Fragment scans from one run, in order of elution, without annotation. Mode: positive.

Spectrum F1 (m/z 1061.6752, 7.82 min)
{'335.2158','104'; '717.4469','124'; '900.5535','94'; '901.5620','185'; '915.5764','116'; '973.5832','115'; '1027.6716','129'; '1028.6754','98'; '1059.6597','407'; '1061.6781','1000'}

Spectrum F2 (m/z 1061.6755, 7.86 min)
{'335.2160','91'; '717.4581','108'; '901.5664','156'; '902.5715','138'; '915.5886','81'; '973.5909','108'; '1027.6780','94'; '1028.6680','90'; '1059.6609','118'; '1061.6765','1000'}

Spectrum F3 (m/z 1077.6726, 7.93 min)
{'405.2253','154'; '461.2498','169'; '531.3300','175'; '771.4726','234'; '905.5673','198'; '917.5595','364'; '918.5629','222'; '933.5616','170'; '1075.6547','314'; '1077.6736','1000'}

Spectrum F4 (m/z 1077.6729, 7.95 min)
{'461.2562','207'; '587.3549','214'; '615.3469','190'; '645.3619','203'; '757.4479','183'; '773.4568','181'; '917.5569','375'; '933.5575','226'; '1075.6705','389'; '1077.6671','1000'}

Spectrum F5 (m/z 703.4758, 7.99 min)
{'223.1303','321'; '303.1542','422'; '317.2053','246'; '335.2187','549'; '391.2432','305'; '463.2648','458'; '527.2992','555'; '597.3773','329'; '615.3863','1000'; '616.3900','319'}

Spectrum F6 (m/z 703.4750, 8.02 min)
{'335.2224','576'; '391.2405','409'; '463.2677','893'; '475.2676','452'; '487.2675','792'; '502.3598','514'; '527.2951','663'; '597.3771','564'; '598.3821','391'; '615.3870','1000'}

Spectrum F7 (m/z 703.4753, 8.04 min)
{'263.1238','265'; '335.2189','194'; '446.2629','250'; '463.2668','246'; '487.2646','1000'; '488.2746','317'; '557.3478','240'; '575.3594','466'; '576.3644','192'; '615.3858','211'}

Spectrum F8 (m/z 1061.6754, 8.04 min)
{'335.2136','255'; '589.3372','200'; '715.4377','183'; '729.4641','251'; '889.5642','201'; '901.5707','298'; '971.5833','228'; '973.5840','272'; '1059.6664','714'; '1061.6776','1000'}

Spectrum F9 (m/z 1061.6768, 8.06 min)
{'627.3799','182'; '629.3596','170'; '729.4586','164'; '771.4613','166'; '901.5679','406'; '971.5724','180'; '973.5880','472'; '974.5918','232'; '1059.6649','518'; '1061.6785','1000'}

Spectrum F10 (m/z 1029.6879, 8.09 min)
{'335.2259','104'; '867.5968','161'; '869.5807','258'; '883.6019','140'; '941.5852','114'; '942.5986','122'; '995.6827','270'; '996.6814','163'; '1027.6801','152'; '1029.6859','1000'}

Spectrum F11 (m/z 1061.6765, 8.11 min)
{'629.3657','161'; '741.4611','206'; '755.4707','178'; '867.5592','156'; '901.5665','377'; '902.5693','153'; '973.5840','567'; '974.5898','280'; '1059.6613','217'; '1061.6769','1000'}

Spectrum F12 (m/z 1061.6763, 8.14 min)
{'629.3669','128'; '741.4545','154'; '755.4694','168'; '813.4729','163'; '901.5659','280'; '902.5699','127'; '973.5869','789'; '974.5871','458'; '975.5919','129'; '1061.6765','1000'}

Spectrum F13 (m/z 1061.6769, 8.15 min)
{'333.2044','136'; '629.3682','124'; '741.4566','135'; '755.4681','136'; '813.4787','164'; '901.5672','183'; '973.5887','629'; '974.5908','383'; '975.5974','121'; '1061.6752','1000'}

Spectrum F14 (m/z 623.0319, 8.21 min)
{'393.9689','251'; '413.9753','132'; '415.9701','147'; '455.9877','161'; '475.9931','230'; '477.9884','463'; '540.0058','996'; '558.0151','361'; '620.7073','154'; '623.0317','1000'}

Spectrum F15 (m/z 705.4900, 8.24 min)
{'207.0997','317'; '263.1249','300'; '423.2355','329'; '435.2346','292'; '463.2668','270'; '487.2675','1000'; '488.2681','285'; '557.3469','380'; '575.3566','735'; '617.4037','442'}

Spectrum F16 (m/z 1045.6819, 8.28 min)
{'333.1970','184'; '335.2171','202'; '795.4624','198'; '873.5672','235'; '883.5506','281'; '955.5751','470'; '956.5813','340'; '957.5901','348'; '1043.6721','932'; '1045.6836','1000'}

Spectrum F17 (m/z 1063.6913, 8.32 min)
{'727.4551','66'; '729.4532','184'; '730.4568','68'; '743.4745','89'; '889.5653','298'; '890.5676','118'; '903.5801','136'; '975.6044','91'; '1061.6781','305'; '1063.6914','1000'}

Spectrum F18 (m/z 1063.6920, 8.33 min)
{'589.3348','92'; '729.4533','92'; '889.5657','120'; '903.5843','179'; '904.5885','86'; '933.5573','122'; '975.5977','104'; '1029.6888','76'; '1061.6797','198'; '1063.6925','1000'}

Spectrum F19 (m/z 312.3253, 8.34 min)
{'97.0699','23'; '119.0874','30'; '175.1477','20'; '176.0738','18'; '189.1272','22'; '198.2234','20'; '293.2127','22'; '294.2747','18'; '310.3153','112'; '312.3237','1000'}

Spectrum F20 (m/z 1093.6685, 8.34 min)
{'477.2409','309'; '577.3358','244'; '589.3344','380'; '603.3467','324'; '615.3453','375'; '661.3588','268'; '715.4394','229'; '921.5527','434'; '922.5612','289'; '1093.6708','1000'}

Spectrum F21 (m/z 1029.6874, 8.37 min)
{'335.2211','230'; '869.5792','443'; '870.5776','170'; '907.5909','156'; '941.6018','935'; '942.6038','431'; '943.6011','180'; '995.6813','173'; '1027.6732','204'; '1029.6873','1000'}

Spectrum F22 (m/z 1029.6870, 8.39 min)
{'335.2195','162'; '757.4833','160'; '811.5733','149'; '869.5750','285'; '941.5984','832'; '942.6041','491'; '943.6036','197'; '995.6736','187'; '1027.6671','143'; '1029.6879','1000'}

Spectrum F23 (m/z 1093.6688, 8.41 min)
{'577.3346','241'; '589.3331','629'; '590.3442','221'; '603.3561','309'; '661.3611','227'; '749.4438','1000'; '750.4476','349'; '921.5569','745'; '922.5607','354'; '1093.6703','727'}

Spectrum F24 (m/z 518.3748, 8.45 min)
{'249.0692','55'; '305.1293','309'; '306.1310','38'; '361.1916','1000'; '362.1945','202'; '363.1969','20'; '417.2534','370'; '418.2582','87'; '473.3174','108'; '474.3214','25'}

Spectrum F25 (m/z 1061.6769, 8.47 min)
{'333.2031','174'; '629.3669','233'; '699.4459','177'; '717.4502','162'; '729.4491','190'; '801.4775','227'; '889.5682','192'; '973.5874','363'; '974.5924','198'; '1061.6776','1000'}

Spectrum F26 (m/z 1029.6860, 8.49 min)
{'757.4795','234'; '781.4857','290'; '857.5784','238'; '869.5658','230'; '939.5854','314'; '940.5837','242'; '941.5922','537'; '942.6032','249'; '1027.6667','437'; '1029.6853','1000'}

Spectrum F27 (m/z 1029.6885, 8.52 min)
{'335.2193','275'; '629.3588','314'; '741.4594','280'; '857.5745','565'; '869.5830','286'; '939.5834','258'; '941.5978','280'; '942.5852','251'; '1027.6727','497'; '1029.6864','1000'}

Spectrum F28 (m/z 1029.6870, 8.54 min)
{'335.2195','202'; '536.6118','1000'; '537.6159','896'; '538.6094','234'; '739.4734','209'; '857.5748','464'; '858.5798','240'; '941.5928','355'; '1027.6711','316'; '1029.6799','685'}

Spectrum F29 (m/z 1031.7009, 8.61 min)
{'741.4600','129'; '755.4696','119'; '781.4885','143'; '853.5051','177'; '871.5914','234'; '901.5653','141'; '941.5957','317'; '942.6038','131'; '1029.6870','231'; '1031.7002','1000'}

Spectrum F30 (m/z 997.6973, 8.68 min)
{'335.2194','176'; '517.3447','142'; '685.4697','162'; '828.5665','121'; '909.6108','912'; '910.6152','451'; '911.6085','108'; '979.6810','320'; '980.6908','143'; '997.6948','1000'}

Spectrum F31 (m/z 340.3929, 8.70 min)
{'110.1085','7'; '156.0982','7'; '163.1478','6'; '173.0906','6'; '195.1786','6'; '247.2447','6'; '256.2823','7'; '268.2655','7'; '338.3414','173'; '340.3924','1000'}

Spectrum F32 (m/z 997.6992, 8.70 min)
{'335.2168','244'; '505.2756','180'; '517.3508','199'; '685.4650','291'; '869.5809','239'; '909.6132','644'; '910.6195','408'; '979.6884','313'; '980.6904','244'; '997.7023','1000'}

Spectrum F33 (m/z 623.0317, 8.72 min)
{'393.9694','232'; '413.9764','158'; '415.9707','195'; '455.9866','198'; '475.9939','223'; '477.9897','407'; '540.0060','1000'; '558.0176','381'; '620.7063','260'; '623.0316','886'}

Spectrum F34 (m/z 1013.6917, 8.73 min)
{'335.2188','404'; '629.3655','279'; '701.4578','269'; '781.4949','273'; '853.5813','375'; '923.5725','282'; '925.6008','891'; '926.6059','488'; '1011.6855','277'; '1013.6911','1000'}

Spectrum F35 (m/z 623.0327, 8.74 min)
{'393.9696','178'; '413.9762','144'; '415.9731','127'; '455.9872','159'; '475.9942','191'; '477.9870','360'; '540.0065','1000'; '558.0163','318'; '620.7049','239'; '623.0314','974'}

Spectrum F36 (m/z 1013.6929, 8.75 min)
{'335.2190','327'; '741.4653','341'; '835.4951','337'; '885.5737','390'; '923.5845','779'; '924.5946','407'; '925.6038','574'; '926.6053','405'; '1011.6788','583'; '1013.6907','1000'}

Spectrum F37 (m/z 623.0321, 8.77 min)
{'393.9697','222'; '413.9765','118'; '415.9727','117'; '455.9879','194'; '475.9926','229'; '477.9884','364'; '540.0046','1000'; '558.0150','293'; '620.7057','279'; '623.0317','946'}

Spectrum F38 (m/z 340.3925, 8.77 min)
{'109.1031','11'; '123.0861','14'; '128.1078','11'; '135.1114','10'; '240.2269','14'; '246.2052','10'; '256.2596','23'; '296.3274','22'; '338.3404','153'; '340.3914','1000'}

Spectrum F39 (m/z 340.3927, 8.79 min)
{'102.0912','51'; '116.1074','14'; '142.1232','16'; '214.2191','18'; '240.2419','14'; '338.3412','703'; '340.3905','1000'}

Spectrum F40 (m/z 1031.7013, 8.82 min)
{'335.2191','186'; '629.3643','220'; '741.4563','207'; '769.4820','199'; '783.5042','165'; '857.5731','292'; '871.5885','286'; '943.6141','859'; '944.6185','521'; '1031.7052','1000'}

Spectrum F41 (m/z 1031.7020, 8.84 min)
{'589.3362','208'; '629.3676','262'; '741.4612','374'; '781.4888','290'; '783.4973','244'; '813.4761','206'; '871.5909','387'; '943.6113','783'; '944.6141','502'; '1031.7019','1000'}

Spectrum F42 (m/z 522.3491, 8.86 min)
{'161.1304','232'; '265.1383','201'; '267.2614','226'; '268.2984','299'; '282.3172','240'; '309.1122','183'; '313.2668','435'; '328.3589','437'; '506.5770','213'; '520.5780','1000'}

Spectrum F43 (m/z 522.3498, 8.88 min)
{'193.0537','230'; '267.1632','359'; '267.2672','380'; '270.3127','918'; '296.3319','256'; '307.1580','223'; '519.3657','218'; '520.3645','230'; '520.5361','279'; '520.5823','1000'}

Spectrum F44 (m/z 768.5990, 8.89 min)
{'236.1489','721'; '456.3696','218'; '474.3773','1000'; '475.3771','223'; '512.3636','301'; '734.5861','522'; '735.5927','307'; '736.6020','179'; '750.5850','693'; '751.5901','438'}

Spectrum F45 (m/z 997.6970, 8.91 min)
{'335.2175','170'; '757.4884','193'; '821.5172','363'; '822.5185','182'; '891.6004','314'; '892.6029','216'; '909.6066','1000'; '910.6115','609'; '911.6182','244'; '997.6968','487'}

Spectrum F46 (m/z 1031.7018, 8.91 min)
{'617.3622','444'; '629.3558','331'; '699.4537','350'; '717.4539','394'; '729.4550','402'; '769.4919','373'; '825.5059','311'; '941.6035','310'; '1029.6915','476'; '1031.6932','1000'}

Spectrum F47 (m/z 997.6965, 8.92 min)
{'335.2189','186'; '727.4767','198'; '757.4860','284'; '796.5808','167'; '821.5176','324'; '891.5980','333'; '892.6016','187'; '909.6066','1000'; '910.6098','537'; '997.6943','453'}

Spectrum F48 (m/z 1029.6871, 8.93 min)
{'281.1362','500'; '335.2177','596'; '587.3581','495'; '617.3646','490'; '669.3975','657'; '727.4789','505'; '739.4789','642'; '859.5898','499'; '941.5961','883'; '1029.6890','1000'}

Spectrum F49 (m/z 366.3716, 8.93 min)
{'95.0867','799'; '97.0935','357'; '109.1021','392'; '111.1191','382'; '128.1120','528'; '135.1184','1000'; '213.2003','397'; '282.3129','668'; '364.3632','779'; '366.3673','915'}

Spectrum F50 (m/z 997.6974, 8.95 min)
{'335.2177','220'; '727.4747','283'; '757.4850','385'; '781.4888','315'; '796.5820','260'; '869.5817','265'; '891.5991','241'; '909.6063','1000'; '910.6115','570'; '997.6991','724'}

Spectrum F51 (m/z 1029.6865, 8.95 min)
{'335.2218','483'; '669.4025','512'; '717.4557','452'; '727.4750','440'; '739.4774','619'; '757.4850','448'; '825.5057','522'; '859.5920','1000'; '941.6029','673'; '1029.6857','974'}

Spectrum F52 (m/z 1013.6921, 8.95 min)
{'531.3262','283'; '629.3632','266'; '813.5104','238'; '839.5712','253'; '853.5761','397'; '867.5920','341'; '925.6095','705'; '926.6046','479'; '927.6101','266'; '1013.6886','1000'}

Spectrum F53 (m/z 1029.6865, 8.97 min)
{'335.2177','468'; '669.3959','448'; '681.3986','469'; '751.4763','379'; '769.4826','1000'; '770.4901','481'; '859.5901','804'; '941.5940','695'; '942.6025','378'; '1029.6851','858'}

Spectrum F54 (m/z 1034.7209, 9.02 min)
{'589.3320','492'; '729.4572','368'; '730.4610','417'; '770.4947','345'; '859.5915','674'; '860.5897','369'; '903.5784','483'; '904.5853','384'; '1031.7001','378'; '1034.7227','1000'}

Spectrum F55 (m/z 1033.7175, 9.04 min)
{'629.3620','299'; '741.4503','392'; '743.4709','457'; '783.5049','429'; '859.5862','271'; '871.5966','263'; '903.5870','398'; '904.5796','300'; '1031.6978','268'; '1033.7170','1000'}

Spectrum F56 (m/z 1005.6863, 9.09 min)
{'207.1017','155'; '643.4561','143'; '661.4531','137'; '687.4755','140'; '757.4899','164'; '811.5723','163'; '845.5714','213'; '913.6390','148'; '917.6047','196'; '1005.6824','1000'}

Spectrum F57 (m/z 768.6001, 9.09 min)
{'236.1482','603'; '456.3732','192'; '474.3755','1000'; '475.3845','219'; '512.3605','280'; '640.4818','217'; '734.5913','599'; '735.5906','325'; '750.5859','616'; '751.5963','239'}

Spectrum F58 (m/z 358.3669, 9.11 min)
{'184.2049','39'; '282.3154','771'; '283.3208','113'; '284.3299','1000'; '285.3337','186'; '314.3431','27'; '339.4041','29'; '355.4122','51'; '356.3870','129'; '356.4144','217'}

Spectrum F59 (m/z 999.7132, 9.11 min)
{'335.2199','236'; '517.3504','222'; '757.4879','298'; '803.5095','248'; '821.5144','576'; '822.5204','328'; '909.6091','221'; '911.6209','1000'; '912.6288','579'; '999.7094','808'}

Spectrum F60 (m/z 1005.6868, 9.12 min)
{'645.4691','187'; '685.4633','293'; '699.4780','292'; '700.4761','175'; '811.5891','215'; '843.5898','195'; '845.5797','550'; '846.5748','357'; '859.5903','261'; '1005.6904','1000'}

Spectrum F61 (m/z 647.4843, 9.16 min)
{'211.0608','277'; '286.1426','129'; '304.1545','122'; '378.2271','186'; '406.2196','132'; '518.3824','179'; '559.3933','1000'; '560.4105','284'; '629.4686','181'; '647.4924','146'}

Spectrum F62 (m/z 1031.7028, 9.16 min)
{'249.1114','294'; '281.1335','331'; '365.1591','416'; '629.3661','436'; '771.5019','740'; '772.5021','351'; '859.5918','545'; '943.6102','739'; '944.6188','358'; '1031.7015','1000'}

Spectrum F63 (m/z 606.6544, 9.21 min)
{'267.2707','63'; '268.2701','28'; '313.2780','32'; '323.3299','79'; '324.3410','29'; '352.3922','57'; '433.3059','32'; '590.6561','27'; '604.6622','60'; '606.6587','1000'}

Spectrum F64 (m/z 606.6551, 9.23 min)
{'105.0713','28'; '267.2690','46'; '268.3001','38'; '296.3302','60'; '323.3353','62'; '340.3908','55'; '352.3909','56'; '356.3874','42'; '604.6682','43'; '606.6541','1000'}

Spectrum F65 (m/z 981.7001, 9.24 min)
{'741.4997','467'; '742.4949','282'; '753.4841','247'; '806.5268','282'; '875.6020','371'; '876.6078','237'; '893.6194','1000'; '894.6094','583'; '895.6213','350'; '981.7072','781'}

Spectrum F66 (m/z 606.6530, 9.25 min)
{'267.2701','55'; '268.2947','33'; '296.3283','62'; '323.3289','84'; '341.3957','30'; '352.3928','76'; '590.6694','37'; '604.6345','34'; '604.6683','41'; '606.6537','1000'}

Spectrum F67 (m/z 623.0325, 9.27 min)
{'331.9542','144'; '393.9698','233'; '413.9778','177'; '455.9874','201'; '475.9908','263'; '477.9883','418'; '540.0068','1000'; '558.0166','385'; '620.7050','555'; '623.0313','859'}

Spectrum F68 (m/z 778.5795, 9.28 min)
{'184.0730','202'; '207.0984','51'; '256.1603','51'; '275.1962','64'; '433.3081','337'; '434.3084','89'; '467.3650','48'; '615.4254','57'; '617.4171','80'; '778.5782','1000'}

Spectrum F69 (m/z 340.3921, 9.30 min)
{'103.0570','34'; '123.1182','51'; '144.1375','29'; '167.9871','25'; '259.1713','22'; '271.1425','21'; '294.3241','25'; '298.3077','25'; '338.3390','43'; '340.3918','1000'}

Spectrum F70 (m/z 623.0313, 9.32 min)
{'268.2987','213'; '393.9687','199'; '413.9774','148'; '455.9887','205'; '475.9919','211'; '477.9881','349'; '540.0079','1000'; '558.0170','297'; '620.7081','642'; '623.0317','899'}

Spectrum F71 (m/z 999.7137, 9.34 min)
{'335.2164','282'; '353.1563','236'; '739.4756','260'; '757.4968','237'; '781.4890','274'; '823.5252','465'; '893.6167','327'; '911.6269','1000'; '912.6233','672'; '999.7187','545'}

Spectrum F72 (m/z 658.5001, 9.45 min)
{'95.0878','31'; '326.3720','41'; '403.2487','30'; '434.2526','47'; '435.2480','32'; '544.3555','45'; '546.3733','325'; '547.3740','115'; '656.4874','93'; '658.5001','1000'}

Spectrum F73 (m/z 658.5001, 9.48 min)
{'107.0890','42'; '187.1511','29'; '257.1552','34'; '416.2424','34'; '434.2462','93'; '435.2772','43'; '546.3734','248'; '547.3798','63'; '656.4849','47'; '658.5015','1000'}

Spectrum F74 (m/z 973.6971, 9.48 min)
{'335.2203','539'; '701.4970','197'; '811.5995','282'; '813.5805','815'; '814.5952','380'; '827.6217','211'; '885.5983','235'; '939.6895','447'; '940.6956','188'; '973.6910','1000'}

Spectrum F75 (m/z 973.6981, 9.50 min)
{'335.2208','239'; '811.6113','311'; '813.5878','712'; '814.5955','385'; '815.5855','200'; '827.5975','330'; '828.6097','238'; '939.6878','282'; '940.6962','191'; '973.7010','1000'}

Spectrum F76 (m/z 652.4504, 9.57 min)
{'383.1383','153'; '439.2007','598'; '495.2662','960'; '496.2601','315'; '551.3276','1000'; '552.3238','276'; '553.3335','158'; '607.3878','410'; '649.7369','374'; '650.6871','209'}

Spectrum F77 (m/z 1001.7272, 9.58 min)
{'611.3516','232'; '629.3598','385'; '673.4636','207'; '687.4799','218'; '783.4994','465'; '784.5117','209'; '833.5684','277'; '913.6353','1000'; '914.6443','534'; '1001.7289','425'}

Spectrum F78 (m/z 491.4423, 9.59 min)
{'137.1291','51'; '152.1029','58'; '153.0964','51'; '171.1516','59'; '215.9110','55'; '270.3124','59'; '284.3262','103'; '309.1024','53'; '489.4257','503'; '491.4420','1000'}

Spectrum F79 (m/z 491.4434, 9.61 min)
{'121.1059','47'; '242.2947','74'; '271.3272','53'; '319.2487','45'; '488.3642','72'; '489.3367','52'; '489.4254','220'; '491.4413','1000'}

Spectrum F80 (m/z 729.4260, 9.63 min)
{'175.1156','66'; '201.1262','198'; '233.1537','247'; '441.2164','137'; '497.2786','1000'; '498.2827','432'; '501.3569','63'; '515.2886','49'; '613.4766','41'; '729.4343','45'}

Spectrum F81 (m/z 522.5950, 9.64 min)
{'239.2352','66'; '267.2680','105'; '268.2669','39'; '268.2974','94'; '282.3359','44'; '284.3235','71'; '296.3222','34'; '328.3523','126'; '520.5799','123'; '522.5944','1000'}

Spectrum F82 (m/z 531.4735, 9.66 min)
{'177.1125','48'; '195.1242','47'; '223.1217','46'; '261.1601','44'; '278.2504','47'; '284.3315','96'; '296.3227','48'; '471.4539','38'; '529.4617','156'; '531.4725','1000'}

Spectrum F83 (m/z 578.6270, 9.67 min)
{'268.2972','490'; '270.3106','462'; '282.2814','486'; '284.3298','425'; '295.2998','315'; '296.3226','367'; '300.3222','1000'; '301.3257','428'; '326.3772','688'; '576.6328','510'}

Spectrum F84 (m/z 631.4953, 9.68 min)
{'324.2058','38'; '418.2490','183'; '419.2525','40'; '474.3114','1000'; '475.3167','255'; '476.3228','46'; '530.3741','627'; '531.3775','257'; '586.4359','357'; '587.4409','132'}

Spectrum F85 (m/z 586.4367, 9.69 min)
{'342.2237','68'; '362.1872','271'; '418.2495','636'; '419.2517','136'; '474.3108','1000'; '475.3117','401'; '476.3160','79'; '530.3728','233'; '531.3701','103'; '586.4359','101'}

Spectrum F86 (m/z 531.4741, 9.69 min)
{'278.2144','61'; '282.3068','56'; '284.3347','197'; '285.3402','95'; '319.2707','56'; '529.4551','797'; '529.5555','57'; '531.4699','1000'}

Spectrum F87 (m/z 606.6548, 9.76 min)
{'267.2667','90'; '268.2584','24'; '282.3138','40'; '296.3307','55'; '323.3298','67'; '326.3846','30'; '590.6441','32'; '604.6650','23'; '604.6973','24'; '606.6556','1000'}

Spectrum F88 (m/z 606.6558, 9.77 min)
{'267.2643','82'; '282.3152','42'; '284.3299','59'; '285.3342','25'; '296.3320','48'; '323.3292','83'; '352.3978','44'; '590.6553','27'; '604.6418','51'; '606.6566','1000'}

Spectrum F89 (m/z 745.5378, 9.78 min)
{'225.1110','40'; '335.2180','685'; '336.2229','174'; '337.2201','42'; '433.3063','1000'; '434.3092','245'; '435.3102','42'; '657.4441','33'; '727.5275','59'; '745.5378','678'}

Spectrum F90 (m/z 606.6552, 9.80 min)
{'267.2720','80'; '282.3111','33'; '296.3274','42'; '323.3235','67'; '324.3315','40'; '328.3610','28'; '340.3870','30'; '352.3958','47'; '604.6337','29'; '606.6553','1000'}

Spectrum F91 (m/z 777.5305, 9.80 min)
{'389.2436','175'; '433.3076','1000'; '434.3132','285'; '492.3185','579'; '493.3202','309'; '505.3264','441'; '661.4476','330'; '662.4445','154'; '713.5579','153'; '777.5363','215'}

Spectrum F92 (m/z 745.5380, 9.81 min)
{'335.2181','450'; '336.2234','136'; '433.3062','1000'; '434.3108','280'; '435.3124','64'; '497.2751','67'; '617.4081','36'; '727.5255','26'; '743.5187','45'; '745.5395','500'}

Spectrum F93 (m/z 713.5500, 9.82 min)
{'213.1666','24'; '239.0606','26'; '378.3113','21'; '393.3079','21'; '433.3057','1000'; '434.3132','376'; '435.3191','21'; '451.3310','36'; '711.5616','21'; '713.5441','414'}

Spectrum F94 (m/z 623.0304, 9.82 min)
{'300.3241','164'; '393.9699','179'; '413.9776','133'; '455.9883','134'; '475.9967','118'; '477.9920','253'; '540.0059','666'; '558.0217','226'; '620.7059','1000'; '623.0299','466'}

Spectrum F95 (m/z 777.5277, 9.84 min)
{'433.3061','1000'; '434.3088','360'; '492.3186','438'; '493.3253','128'; '505.3265','272'; '524.3015','71'; '605.4172','188'; '606.4218','116'; '661.4481','135'; '777.5280','226'}

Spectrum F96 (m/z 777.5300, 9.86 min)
{'195.0975','72'; '433.3096','1000'; '434.3093','368'; '435.3190','115'; '492.3174','107'; '505.3256','99'; '587.4000','66'; '605.4206','801'; '606.4127','260'; '777.5284','198'}

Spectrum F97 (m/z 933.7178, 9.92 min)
{'247.1302','139'; '335.2144','391'; '635.4687','184'; '653.4767','141'; '803.6191','144'; '804.6132','158'; '845.6310','1000'; '846.6291','366'; '915.7054','282'; '933.7232','390'}

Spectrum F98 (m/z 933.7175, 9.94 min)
{'335.2173','250'; '621.4910','294'; '680.4991','296'; '764.5814','259'; '845.6266','1000'; '846.6295','644'; '847.6324','283'; '915.7104','541'; '916.7135','366'; '933.7167','757'}

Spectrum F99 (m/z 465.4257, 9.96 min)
{'212.2419','15'; '227.2481','15'; '245.1228','18'; '336.3533','14'; '338.3759','141'; '340.3929','25'; '356.3526','21'; '356.3898','212'; '422.4411','15'; '465.4264','1000'}

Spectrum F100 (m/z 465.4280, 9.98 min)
{'156.1824','28'; '242.2894','16'; '256.3001','17'; '267.2725','21'; '338.3797','138'; '339.3984','20'; '340.3878','35'; '356.3910','189'; '463.2263','18'; '465.4243','1000'}

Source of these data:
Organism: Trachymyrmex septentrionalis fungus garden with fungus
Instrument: maXis
Material: fungus garden
Method: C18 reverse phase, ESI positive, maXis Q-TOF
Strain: JKS1884
Extract: dichloromethane-methanol 2:1
Title: 3D Trachymyrmex septentrionalis fungus garden colonized with JKS1884 - deconstruction
